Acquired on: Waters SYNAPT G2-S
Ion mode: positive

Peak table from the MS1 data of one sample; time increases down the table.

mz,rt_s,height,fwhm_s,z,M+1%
115.700,816,6.3e2,20,-,-
182.700,816,5.2e2,8,-,-
446.128,816,4.9e2,25,-,-
182.826,816,4.7e2,11,-,-
113.981,816,4.4e2,9,-,-
115.609,816,3.9e2,7,-,-
115.857,817,5.0e2,7,-,-
236.146,817,4.8e2,38,-,-
115.753,817,4.3e2,11,-,-
114.067,817,4.0e2,7,-,-
534.250,817,3.1e2,5,-,-
115.882,818,5.7e2,10,-,-
115.663,818,5.4e2,8,-,-
182.759,818,4.7e2,9,-,-
115.745,818,4.4e2,9,-,-
182.676,819,5.3e2,19,-,-
115.825,819,5.2e2,10,-,-
115.735,819,3.9e2,7,-,-
213.071,820,5.7e2,31,-,-
115.328,821,5.9e2,22,-,-
316.083,821,4.6e2,28,-,-
386.120,821,3.9e2,11,-,-
746.261,821,3.3e2,12,-,-
313.135,821,2.6e2,16,-,-
815.320,823,5.6e2,37,-,-
169.131,823,4.8e2,5,-,-
115.243,823,3.4e2,12,-,-
317.078,823,3.3e2,11,-,-
430.156,823,3.1e2,14,-,-
729.285,824,5.8e2,26,-,-
115.798,824,3.2e2,9,-,-
402.093,825,5.2e2,23,-,-
194.115,825,2.8e2,4,-,-
535.228,825,2.5e2,7,-,-
536.161,826,3.5e2,6,-,-
168.045,827,3.8e2,14,-,-
283.125,828,4.7e2,15,-,-
831.298,828,4.3e2,14,-,-
537.159,828,3.0e2,9,-,-
112.049,828,3.0e2,14,-,-
558.215,828,2.0e2,10,-,-
241.267,829,5.0e2,10,-,-
118.085,829,3.4e2,12,-,-
240.229,829,3.3e2,12,-,-
449.196,829,2.2e2,10,-,-
224.092,829,1.9e2,17,-,-
268.101,830,6.4e2,32,-,-
228.087,830,3.1e2,11,-,-
659.209,830,2.7e2,4,-,-
229.045,830,2.5e2,7,-,-
472.444,830,2.3e2,8,-,-
782.139,830,1.9e2,9,-,-
182.076,831,1.9e2,9,-,-
254.099,832,2.2e2,21,-,-
403.113,832,2.0e2,19,-,-
156.064,833,2.4e2,30,-,-
386.139,833,2.1e2,6,-,-
403.121,833,2.1e2,10,-,-
536.263,833,2.0e2,13,-,-
252.106,835,4.8e2,28,-,-
837.219,835,3.9e2,6,-,-
310.163,835,2.2e2,6,-,-
111.090,835,2.2e2,29,-,-
764.630,836,4.2e2,19,1,52
212.233,836,3.7e2,21,-,-
212.235,837,4.3e2,29,-,-
306.302,837,4.2e2,31,-,-
764.214,837,2.8e2,20,-,-
779.144,838,5.3e2,11,1,76
745.259,838,3.7e2,22,-,-
689.199,838,3.5e2,11,-,-
504.098,838,2.1e2,12,-,-
310.127,838,2.0e2,8,-,-
281.088,839,4.3e2,18,-,-
275.101,839,4.1e2,21,-,-
503.103,839,2.9e2,6,-,-
376.352,839,2.1e2,14,-,-
691.592,839,2.0e2,7,-,-
348.321,840,5.0e2,8,-,-
460.471,840,4.5e2,6,-,-
613.177,840,4.2e2,24,-,-
285.331,840,3.8e2,26,-,-
745.248,840,2.7e2,15,-,-
394.436,840,2.7e2,24,-,-
377.092,840,2.3e2,9,-,-
778.645,840,2.2e2,11,-,-
739.615,840,2.1e2,20,-,-
540.440,840,2.1e2,12,-,-
799.237,841,5.9e2,21,1,71
357.065,841,4.4e2,7,-,-
528.506,841,3.4e2,10,-,-
729.291,841,2.9e2,9,-,-
389.391,841,2.6e2,14,-,-
839.221,841,2.1e2,15,-,-
403.094,841,2.0e2,10,-,-
186.055,841,1.9e2,7,-,-
800.231,842,3.3e2,9,-,-
312.357,842,2.1e2,26,-,-
503.099,843,4.3e2,9,-,-
171.147,843,3.0e2,33,-,-
